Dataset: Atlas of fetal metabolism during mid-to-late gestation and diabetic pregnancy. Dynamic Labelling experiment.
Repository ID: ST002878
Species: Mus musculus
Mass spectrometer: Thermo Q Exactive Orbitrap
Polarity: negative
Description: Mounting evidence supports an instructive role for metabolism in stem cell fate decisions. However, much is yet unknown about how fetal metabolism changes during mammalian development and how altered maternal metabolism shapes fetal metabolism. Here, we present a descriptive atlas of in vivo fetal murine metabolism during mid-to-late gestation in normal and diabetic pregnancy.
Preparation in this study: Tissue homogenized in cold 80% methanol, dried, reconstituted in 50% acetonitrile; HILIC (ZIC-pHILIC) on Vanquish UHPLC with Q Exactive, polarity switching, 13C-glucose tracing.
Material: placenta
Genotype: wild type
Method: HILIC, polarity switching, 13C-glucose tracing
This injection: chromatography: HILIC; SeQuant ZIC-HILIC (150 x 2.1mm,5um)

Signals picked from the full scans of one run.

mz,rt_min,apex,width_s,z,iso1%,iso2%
184.1076,4.79,3.5e4,27,-,-,-
192.1017,4.79,3.3e4,27,-,-,-
209.0655,4.79,3.0e4,18,-,-,-
200.0526,4.79,2.8e4,18,-,-,-
188.0915,4.79,2.4e4,27,-,-,-
162.0758,4.79,2.3e4,18,-,-,-
172.0965,4.79,2.3e4,70,-,-,-
211.0270,4.79,2.1e4,12,-,-,-
236.1042,4.79,2.1e4,83,-,-,-
386.1808,4.79,2.1e4,142,-,-,-
228.0979,4.79,2.0e4,19,-,-,-
185.0443,4.79,1.9e4,80,-,-,-
262.1440,4.79,1.8e4,73,-,-,-
208.0966,4.79,1.6e4,136,-,-,-
295.1241,4.79,1.6e4,21,-,-,-
136.9414,4.79,1.3e4,123,-,-,-
125.0594,4.79,1.2e4,100,-,-,-
145.0604,4.84,1.5e5,24,-,-,-
253.0183,4.84,1.5e5,18,-,-,-
116.0661,4.84,1.4e5,21,-,-,-
216.0978,4.84,7.9e4,18,-,-,-
140.0702,4.84,7.6e4,53,-,-,-
613.2890,4.84,7.4e4,18,1,26,-
401.1138,4.84,5.9e4,27,-,-,-
168.0401,4.84,5.2e4,18,-,-,-
157.0967,4.84,5.0e4,24,-,-,-
668.3673,4.84,4.5e4,18,-,-,-
290.0871,4.84,4.2e4,21,-,-,-
518.1922,4.84,4.1e4,27,-,-,-
127.0134,4.84,3.9e4,12,-,-,-
127.0498,4.84,3.6e4,27,-,-,-
201.0867,4.84,3.4e4,24,-,-,-
154.0607,4.84,3.4e4,30,-,-,-
175.0405,4.84,3.2e4,12,-,-,-
134.9716,4.84,3.0e4,30,-,-,-
283.1324,4.84,3.0e4,27,-,-,-
173.0442,4.84,2.9e4,87,-,-,-
84.0076,4.84,2.9e4,33,-,-,-
752.3502,4.84,2.7e4,21,-,-,-
138.9691,4.84,2.7e4,15,-,-,-
190.0708,4.84,2.6e4,24,-,-,-
170.0809,4.84,2.6e4,43,-,-,-
212.0583,4.84,2.6e4,18,-,-,-
226.1073,4.84,2.3e4,83,-,-,-
213.0765,4.84,2.3e4,146,-,-,-
291.1202,4.84,2.3e4,18,-,-,-
785.4469,4.84,2.2e4,15,-,-,-
227.0913,4.84,2.2e4,53,-,-,-
199.0962,4.84,2.1e4,100,-,-,-
174.0758,4.84,2.0e4,21,-,-,-
116.0566,4.84,1.9e4,15,-,-,-
195.0497,4.84,1.8e4,24,-,-,-
99.0186,4.84,1.5e4,99,-,-,-
260.1281,4.84,1.5e4,41,-,-,-
235.1806,4.84,1.5e4,21,-,-,-
136.9899,4.84,1.4e4,34,-,-,-
144.0287,4.84,1.3e4,27,-,-,-
146.9858,4.84,1.1e4,54,-,-,-
357.1243,4.89,1.0e5,27,-,-,-
433.1922,4.89,1.0e5,33,1,17,-
108.0189,4.89,1.0e5,18,-,-,-
240.0454,4.89,1.0e5,33,-,-,-
103.0386,4.89,9.0e4,27,-,-,-
152.0217,4.89,8.7e4,18,-,-,-
116.0754,4.89,7.8e4,21,-,-,-
187.0963,4.89,5.8e4,43,-,-,-
284.0354,4.89,5.7e4,27,-,-,-
222.0347,4.89,5.7e4,27,-,-,-
249.0459,4.89,4.2e4,30,-,-,-
252.0219,4.89,4.0e4,15,-,-,-
635.2712,4.89,3.4e4,24,-,-,-
319.1498,4.89,3.0e4,12,-,-,-
156.0654,4.89,2.8e4,34,-,-,-
306.0755,4.89,2.7e4,86,-,-,-
265.0774,4.89,2.7e4,24,-,-,-
211.0824,4.89,2.6e4,18,-,-,-
294.1781,4.89,2.1e4,100,-,-,-
240.1423,4.89,1.9e4,142,-,-,-
366.1244,4.89,1.8e4,21,-,-,-
77.9682,4.89,1.8e4,139,-,-,-
169.1044,4.89,1.7e4,15,-,-,-
114.0546,4.89,1.6e4,21,-,-,-
174.9764,4.89,1.6e4,15,-,-,-
205.0817,4.94,9.7e4,21,-,-,-
312.0905,4.94,3.7e4,27,-,-,-
246.1086,4.94,3.0e4,21,-,-,-
196.0555,4.94,2.5e4,30,-,-,-
869.4291,4.94,2.4e4,21,-,-,-
127.9712,4.94,1.9e4,27,-,-,-
178.9924,4.94,1.8e4,27,-,-,-
152.0009,4.94,1.8e4,18,-,-,-
161.0553,4.94,1.7e4,15,-,-,-
269.1022,4.94,1.4e4,41,-,-,-
150.0004,4.94,1.3e4,58,-,-,-
200.1724,4.94,1.2e4,39,-,-,-
108.0280,4.99,9.2e4,18,-,-,-
343.1133,4.99,4.7e4,21,-,-,-
132.0287,4.99,3.5e4,18,-,-,-
192.0865,4.99,1.5e4,12,-,-,-
96.9834,4.99,1.5e4,45,-,-,-
169.1220,4.99,1.3e4,65,-,-,-
94.9761,4.99,1.1e4,42,-,-,-
262.0277,5.03,8.4e4,15,-,-,-
119.0335,5.03,6.9e4,22,-,-,-
166.0166,5.03,6.4e4,51,-,-,-
300.9758,5.03,5.1e4,12,-,-,-
150.0169,5.03,2.6e4,18,-,-,-
212.9996,5.03,2.4e4,12,-,-,-
177.0390,5.03,2.3e4,22,-,-,-
231.9804,5.03,2.3e4,12,-,-,-
126.0546,5.03,1.7e4,68,-,-,-
175.0235,5.03,1.5e4,12,-,-,-
122.0233,5.03,1.4e4,36,-,-,-
91.0298,5.03,1.3e4,23,-,-,-
108.0441,5.03,1.2e4,24,-,-,-
94.9824,5.03,1.1e4,33,-,-,-
114.9568,5.03,1.1e4,65,-,-,-
140.9767,5.08,1.5e5,39,-,-,-
110.0597,5.08,1.5e5,19,-,-,-
176.0315,5.08,5.8e4,19,-,-,-
281.9963,5.08,4.7e4,16,-,-,-
254.0331,5.08,4.1e4,22,-,-,-
92.0491,5.08,4.0e4,19,-,-,-
302.0539,5.08,3.3e4,15,-,-,-
166.0472,5.08,2.4e4,42,-,-,-
457.1549,5.08,2.4e4,25,-,-,-
290.0283,5.08,2.0e4,27,-,-,-
166.9560,5.08,1.8e4,45,-,-,-
297.0458,5.08,1.2e4,19,-,-,-
94.0284,5.08,1.1e4,15,-,-,-
334.8950,5.14,1.2e5,27,-,-,-
294.9026,5.14,1.1e5,27,-,-,-
400.8663,5.14,9.3e4,24,-,-,-
206.9487,5.14,7.3e4,30,-,-,-
216.0242,5.14,6.2e4,16,-,-,-
222.0971,5.14,6.0e4,26,-,-,-
312.0102,5.14,5.6e4,30,-,-,-
277.9237,5.14,5.2e4,24,-,-,-
223.0271,5.14,3.9e4,60,-,-,-
237.9311,5.14,3.6e4,30,-,-,-
171.9590,5.14,3.5e4,33,-,-,-
343.8952,5.14,3.0e4,24,-,-,-
321.9889,5.14,2.8e4,16,-,-,-
483.9453,5.14,2.0e4,17,-,-,-
292.1658,5.14,1.8e4,19,-,-,-
96.9868,5.14,1.5e4,27,-,-,-
252.0650,5.14,1.4e4,20,-,-,-
131.0448,5.20,7.3e4,20,-,-,-
377.9815,5.20,4.4e4,27,-,-,-
185.0415,5.20,3.8e4,17,-,-,-
312.9132,5.20,3.5e4,27,-,-,-
212.0222,5.20,3.4e4,17,-,-,-
194.9046,5.20,3.2e4,33,-,-,-
131.0333,5.20,2.9e4,57,-,-,-
417.9740,5.20,2.8e4,21,-,-,-
268.9235,5.20,2.8e4,27,-,-,-
211.0382,5.20,2.5e4,20,-,-,-
293.8978,5.20,2.5e4,24,-,-,-
241.0932,5.20,2.2e4,26,-,-,-
258.9916,5.20,1.7e4,14,-,-,-
225.0346,5.20,1.7e4,14,-,-,-
327.1285,5.20,1.7e4,14,-,-,-
278.0876,5.20,1.4e4,27,-,-,-
446.0958,5.20,1.2e4,37,-,-,-
97.0280,5.20,1.2e4,22,-,-,-
172.9565,5.25,1.5e5,27,-,-,-
154.9460,5.25,1.3e5,17,-,-,-
232.9236,5.25,7.9e4,11,-,-,-
116.0659,5.25,6.4e4,11,-,-,-
199.0367,5.25,4.6e4,17,-,-,-
174.0290,5.25,4.3e4,14,-,-,-
264.0593,5.25,2.9e4,17,-,-,-
455.0958,5.25,2.3e4,29,-,-,-
203.0096,5.25,2.0e4,17,-,-,-
272.0178,5.25,1.8e4,27,-,-,-
254.0886,5.25,1.8e4,17,-,-,-
209.0655,5.25,1.8e4,17,-,-,-
341.1453,5.25,1.8e4,17,-,-,-
220.0816,5.25,1.7e4,48,-,-,-
377.1409,5.25,1.4e4,26,-,-,-
352.8602,5.25,1.4e4,21,-,-,-
499.9194,5.25,1.3e4,21,-,-,-
125.8989,5.25,1.2e4,24,-,-,-
116.0782,5.25,1.1e4,21,-,-,-
244.9048,5.31,1.4e5,30,-,-,-
139.0419,5.31,1.1e5,21,-,-,-
270.0645,5.31,1.1e5,21,-,-,-
265.0433,5.31,7.6e4,21,-,-,-
350.8687,5.31,7.3e4,30,-,-,-
138.0385,5.31,7.2e4,21,-,-,-
246.8970,5.31,4.6e4,27,-,-,-
255.0876,5.31,4.1e4,24,-,-,-
456.8327,5.31,2.8e4,24,-,-,-
286.8896,5.31,2.4e4,24,-,-,-
528.0517,5.31,2.4e4,32,-,-,-
393.9553,5.31,2.4e4,24,-,-,-
183.0399,5.31,2.3e4,17,-,-,-
127.0386,5.31,2.2e4,86,-,-,-
253.9052,5.31,2.0e4,24,-,-,-
321.0103,5.31,1.7e4,24,-,-,-
202.1185,5.31,1.6e4,21,-,-,-
433.9478,5.31,1.6e4,24,-,-,-
135.0337,5.31,1.5e4,14,-,-,-
124.0502,5.31,1.5e4,71,-,-,-
248.8940,5.31,1.5e4,21,-,-,-
806.1293,5.31,1.5e4,17,-,-,-
305.0359,5.31,1.4e4,14,-,-,-
310.8766,5.37,1.0e5,30,-,-,-
416.8404,5.37,6.2e4,27,-,-,-
326.8503,5.37,3.7e4,27,-,-,-
366.8425,5.37,2.9e4,24,-,-,-
432.8142,5.37,2.8e4,24,-,-,-
472.8065,5.37,1.6e4,21,-,-,-
145.9821,5.37,1.5e4,30,-,-,-
283.0676,5.37,1.5e4,14,-,-,-
206.9102,5.37,1.2e4,24,-,-,-
270.9451,5.43,1.5e5,14,-,-,-
150.0407,5.43,1.5e5,17,-,-,-
272.9431,5.43,1.5e5,14,-,-,-
277.0854,5.43,7.3e4,27,-,-,-
302.0058,5.43,7.0e4,14,-,-,-
142.9158,5.43,6.9e4,14,-,-,-
300.0079,5.43,6.7e4,14,-,-,-
133.0127,5.43,6.2e4,37,-,-,-
140.9178,5.43,6.2e4,14,-,-,-
252.9344,5.43,5.1e4,14,-,-,-
254.9324,5.43,4.9e4,14,-,-,-
220.8860,5.43,4.7e4,24,-,-,-
178.9326,5.43,3.1e4,30,-,-,-
260.8788,5.43,2.9e4,27,-,-,-
166.0457,5.43,2.8e4,73,-,-,-
172.0228,5.43,2.2e4,14,-,-,-
258.1815,5.43,2.0e4,17,-,-,-
327.9842,5.43,1.9e4,24,-,-,-
178.8140,5.43,1.4e4,14,-,-,-
166.0624,5.43,1.2e4,36,-,-,-
152.0463,5.43,1.1e4,24,-,-,-
128.0702,5.48,9.7e4,20,-,-,-
103.0022,5.48,8.0e4,30,-,-,-
242.0399,5.48,7.0e4,13,-,-,-
163.0234,5.48,5.9e4,23,-,-,-
214.1073,5.48,4.5e4,20,-,-,-
262.8710,5.48,3.9e4,24,-,-,-
143.0448,5.48,3.7e4,23,-,-,-
138.8740,5.48,3.7e4,13,-,-,-
136.8760,5.48,3.5e4,13,-,-,-
139.0321,5.48,2.3e4,13,-,-,-
200.9406,5.48,1.6e4,27,-,-,-
163.0387,5.54,1.3e5,16,-,-,-
260.0062,5.54,5.6e4,13,-,-,-
348.0857,5.54,4.8e4,23,-,-,-
391.1531,5.54,4.3e4,13,-,-,-
180.9249,5.54,3.9e4,30,-,-,-
233.0766,5.54,3.7e4,16,-,-,-
107.0488,5.54,2.7e4,42,-,-,-
141.9789,5.54,2.5e4,13,-,-,-
174.1122,5.54,2.1e4,23,-,-,-
165.0754,5.54,1.7e4,13,-,-,-
182.9219,5.54,1.5e4,24,-,-,-
323.0908,5.54,1.3e4,17,-,-,-
164.0373,5.59,1.3e5,13,-,-,-
253.9982,5.59,7.5e4,13,-,-,-
240.0212,5.59,7.2e4,13,-,-,-
226.0379,5.59,6.2e4,49,-,-,-
119.0488,5.59,6.0e4,13,-,-,-
269.0538,5.59,5.7e4,16,-,-,-
224.0118,5.59,5.2e4,36,-,-,-
194.0671,5.59,5.0e4,19,-,-,-
180.0736,5.59,4.0e4,13,-,-,-
198.8911,5.59,3.4e4,13,-,-,-
268.1043,5.59,2.1e4,13,-,-,-
378.1033,5.59,1.9e4,19,-,-,-
214.8650,5.59,1.9e4,19,-,-,-
118.0032,5.59,1.3e4,58,-,-,-
189.0018,5.64,1.7e5,20,-,-,-
245.1132,5.64,8.5e4,20,-,-,-
154.0165,5.64,7.9e4,9,-,-,-
114.0182,5.64,4.0e4,59,-,-,-
204.9757,5.64,3.9e4,13,-,-,-
211.0825,5.64,3.6e4,20,-,-,-
250.8339,5.64,2.6e4,13,-,-,-
152.9944,5.64,2.4e4,23,-,-,-
137.8904,5.64,1.6e4,13,-,-,-
232.0929,5.64,1.3e4,40,-,-,-
131.0700,5.64,1.3e4,71,-,-,-
124.0138,5.70,1.5e5,13,-,-,-
191.0548,5.70,1.3e5,13,-,-,-
293.0481,5.70,1.2e5,13,-,-,-
226.9757,5.70,1.1e5,13,-,-,-
166.0120,5.70,4.5e4,16,-,-,-
135.0219,5.70,4.4e4,16,-,-,-
157.0102,5.70,3.6e4,19,-,-,-
201.1232,5.70,2.6e4,16,-,-,-
159.0761,5.70,2.1e4,13,-,-,-
121.0506,5.70,2.1e4,65,-,-,-
132.9195,5.70,2.0e4,23,-,-,-
228.2039,5.70,1.3e4,65,-,-,-
152.8822,5.75,1.7e5,13,-,-,-
117.0179,5.75,1.7e5,16,-,-,-
318.0600,5.75,1.6e5,10,-,-,-
136.8902,5.75,1.6e5,19,-,-,-
150.8852,5.75,1.6e5,13,-,-,-
96.9207,5.75,1.5e5,16,-,-,-
111.0074,5.75,1.5e5,22,-,-,-
268.8000,5.75,1.3e5,13,-,-,-
226.0114,5.75,1.2e5,19,-,-,-
194.9844,5.75,1.1e5,13,-,-,-
90.9344,5.75,9.9e4,16,-,-,-
270.7970,5.75,8.8e4,13,-,-,-
98.9654,5.75,8.6e4,16,-,-,-
132.8664,5.75,8.3e4,22,-,-,-
74.9605,5.75,7.1e4,19,-,-,-
187.0365,5.75,6.3e4,13,-,-,-
258.0556,5.75,6.2e4,23,1,30,-
208.8441,5.75,6.0e4,13,-,-,-
417.1784,5.75,5.1e4,19,-,-,-
135.8933,5.75,5.1e4,19,-,-,-
131.0448,5.75,4.8e4,23,-,-,-
112.9860,5.75,4.8e4,72,-,-,-
124.9866,5.75,4.4e4,58,-,-,-
161.0441,5.75,4.0e4,35,-,-,-
228.0078,5.75,3.7e4,16,-,-,-
76.9575,5.75,3.5e4,19,-,-,-
340.0416,5.75,3.1e4,13,-,-,-
220.0064,5.75,2.6e4,13,-,-,-
161.0077,5.75,2.5e4,23,-,-,-
197.0920,5.75,2.4e4,26,-,-,-
144.0287,5.75,2.4e4,29,-,-,-
198.9531,5.75,2.3e4,23,-,-,-
148.0502,5.75,2.2e4,102,-,-,-
132.8988,5.75,2.2e4,16,-,-,-
136.8617,5.75,2.0e4,16,-,-,-
91.0298,5.75,2.0e4,19,-,-,-
328.1672,5.75,1.9e4,13,-,-,-
115.0510,5.75,1.8e4,32,-,-,-
154.9972,5.75,1.5e4,23,-,-,-
183.1013,5.75,1.5e4,133,-,-,-
126.9035,5.75,1.5e4,65,-,-,-
156.9062,5.75,1.4e4,16,-,-,-
122.0344,5.75,1.3e4,20,-,-,-
121.0393,5.75,1.3e4,23,-,-,-
141.0542,5.75,1.1e4,62,-,-,-
271.2271,5.75,1.1e4,62,-,-,-
216.0869,5.75,1.0e4,30,-,-,-
191.0661,5.81,4.1e4,17,-,-,-
332.1241,5.81,3.9e4,13,-,-,-
470.2239,5.81,2.0e4,19,-,-,-
134.9242,5.81,1.9e4,19,-,-,-
229.0707,5.81,1.5e4,136,-,-,-
172.0133,5.86,1.2e5,10,-,-,-
304.0656,5.86,5.7e4,17,-,-,-
114.0503,5.86,3.2e4,16,-,-,-
94.9915,5.86,3.0e4,138,-,-,-
260.8789,5.91,1.6e5,10,-,-,-
244.9048,5.91,1.4e5,10,-,-,-
276.8527,5.91,8.1e4,10,-,-,-
178.9326,5.91,5.8e4,13,-,-,-
222.8841,5.91,5.5e4,16,-,-,-
383.1129,5.91,5.1e4,13,-,-,-
144.0652,5.91,4.7e4,26,-,-,-
140.9767,5.97,1.1e5,19,-,-,-
193.0705,5.97,7.0e4,16,-,-,-
344.8995,5.97,7.0e4,10,-,-,-
195.0735,5.97,5.4e4,16,-,-,-
360.8737,5.97,4.7e4,16,-,-,-
200.9406,5.97,4.6e4,16,-,-,-
185.0112,5.97,3.7e4,16,-,-,-
222.0195,5.97,2.9e4,22,-,-,-
166.0604,5.97,2.9e4,16,-,-,-
357.1405,5.97,2.6e4,13,-,-,-
161.9560,5.97,1.5e4,16,-,-,-
209.0290,6.02,1.3e5,19,-,-,-
154.9459,6.02,9.5e4,13,-,-,-
224.9982,6.02,7.5e4,15,-,-,-
158.9816,6.02,7.5e4,16,-,-,-
262.9542,6.02,7.4e4,18,-,-,-
278.9282,6.02,5.2e4,18,-,-,-
320.0910,6.02,5.1e4,13,-,-,-
258.0280,6.02,4.2e4,16,-,-,-
202.0822,6.02,3.3e4,13,-,-,-
72.9917,6.02,3.2e4,35,-,-,-
271.9546,6.02,3.0e4,13,-,-,-
154.0608,6.02,2.9e4,16,-,-,-
234.0609,6.02,2.3e4,13,-,-,-
265.0296,6.08,7.6e4,15,-,-,-
196.0731,6.08,7.0e4,15,-,-,-
362.9491,6.08,7.0e4,15,-,-,-
346.9749,6.08,6.7e4,12,-,-,-
290.0673,6.08,5.5e4,18,-,-,-
330.0600,6.08,5.5e4,12,-,-,-
280.1029,6.08,4.2e4,12,-,-,-
152.0339,6.08,2.9e4,151,-,-,-
88.0026,6.08,2.4e4,19,-,-,-
327.1583,6.13,1.7e5,18,-,-,-
74.0231,6.13,1.5e5,15,-,-,-
96.9682,6.13,1.3e5,15,-,-,-
144.9740,6.13,1.3e5,31,-,-,-
240.9722,6.13,1.2e5,18,-,-,-
137.0569,6.13,1.2e5,12,-,-,-
217.0316,6.13,1.1e5,15,-,-,-
